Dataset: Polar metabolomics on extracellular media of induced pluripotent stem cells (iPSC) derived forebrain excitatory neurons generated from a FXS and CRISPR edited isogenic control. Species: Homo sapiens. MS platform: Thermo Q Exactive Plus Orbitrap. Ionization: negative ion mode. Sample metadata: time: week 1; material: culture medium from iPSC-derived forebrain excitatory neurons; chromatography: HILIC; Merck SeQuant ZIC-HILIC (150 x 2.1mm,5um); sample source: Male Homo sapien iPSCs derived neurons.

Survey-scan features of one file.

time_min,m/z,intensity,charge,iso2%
6.55,194.043,1.4e5,-,-
6.55,325.185,1.1e5,1,-
6.55,174.062,9.3e4,-,-
6.55,135.970,9.3e4,-,-
6.55,158.060,5.7e4,-,-
6.55,346.058,5.1e4,-,-
6.55,240.871,5.0e4,-,-
6.55,123.901,4.4e4,-,-
6.55,119.975,4.3e4,-,-
6.55,345.060,4.1e4,-,-
6.55,237.871,3.7e4,-,-
6.55,291.066,3.4e4,-,-
6.58,121.087,2.3e5,-,-
6.58,234.036,5.7e4,-,-
6.58,130.050,4.9e4,-,-
6.58,134.864,4.7e4,-,-
6.58,137.103,4.7e4,-,-
6.58,90.026,4.2e4,-,-
6.58,230.032,4.1e4,-,-
6.58,112.985,3.5e4,-,-
6.58,289.071,7.3e4,-,-
6.60,220.083,9.6e4,-,-
6.60,253.117,6.5e4,-,-
6.60,211.097,3.8e4,-,-
6.60,238.870,3.5e4,-,-
6.60,249.150,3.5e4,-,-
6.60,174.954,3.2e4,-,-
6.60,190.001,3.0e4,-,-
6.62,116.110,2.0e5,-,-
6.62,116.058,1.6e5,-,-
6.62,116.082,1.1e5,-,-
6.62,187.097,8.0e4,-,-
6.62,132.867,7.8e4,-,-
6.62,297.153,5.4e4,-,-
6.62,300.008,3.6e4,-,-
6.65,94.003,1.7e5,-,-
6.65,117.019,1.6e5,-,-
6.65,160.062,1.6e5,-,-
6.65,150.030,1.5e5,-,-
6.65,203.093,1.4e5,-,-
6.65,138.030,1.3e5,-,-
6.65,178.061,1.2e5,-,-
6.65,151.050,1.1e5,-,-
6.65,151.061,1.1e5,-,-
6.65,127.050,8.4e4,-,-
6.65,149.035,7.9e4,-,-
6.65,118.003,7.6e4,-,-
6.65,144.019,7.5e4,-,-
6.65,98.035,6.4e4,-,-
6.65,108.044,6.3e4,-,-
6.65,123.030,6.3e4,-,-
6.65,144.066,6.3e4,-,-
6.65,190.062,6.1e4,-,-
6.65,218.068,6.0e4,-,-
6.65,119.043,5.8e4,-,-
6.65,276.109,5.5e4,-,-
6.65,231.088,5.5e4,-,-
6.65,108.032,5.5e4,-,-
6.65,207.088,5.4e4,-,-
6.65,123.066,5.3e4,-,-
6.65,78.966,5.1e4,-,-
6.65,214.109,4.9e4,-,-
6.65,181.051,4.7e4,-,-
6.65,234.100,4.6e4,-,-
6.65,155.045,4.5e4,-,-
6.65,294.111,4.2e4,-,-
6.65,147.044,4.1e4,-,-
6.65,245.992,4.0e4,-,-
6.65,265.121,3.9e4,-,-
6.65,221.067,3.9e4,-,-
6.65,95.060,3.9e4,-,-
6.65,270.100,3.9e4,-,-
6.65,271.095,3.7e4,-,-
6.65,268.096,3.6e4,-,-
6.65,226.084,3.5e4,-,-
6.65,238.085,3.5e4,-,-
6.65,124.058,3.4e4,-,-
6.65,228.100,3.4e4,-,-
6.65,284.127,3.0e4,-,-
6.65,246.990,5.8e4,-,-
6.67,328.102,7.1e4,-,-
6.67,227.093,4.6e4,-,-
6.67,219.088,4.5e4,-,-
6.67,153.030,4.3e4,-,-
6.67,199.033,4.3e4,-,-
6.67,309.092,3.2e4,-,-
6.67,242.068,3.1e4,-,-
6.70,307.123,1.4e5,1,-
6.70,260.013,5.5e4,-,-
6.70,129.074,4.9e4,-,-
6.70,189.041,4.6e4,-,-
6.70,194.905,4.3e4,-,-
6.70,288.021,4.1e4,-,-
6.70,243.088,3.6e4,-,-
6.70,291.094,3.3e4,-,-
6.70,312.173,3.1e4,-,-
6.70,287.055,3.0e4,-,-
6.70,251.101,1.3e5,-,-
6.72,154.946,1.7e5,-,-
6.72,188.023,7.1e4,-,-
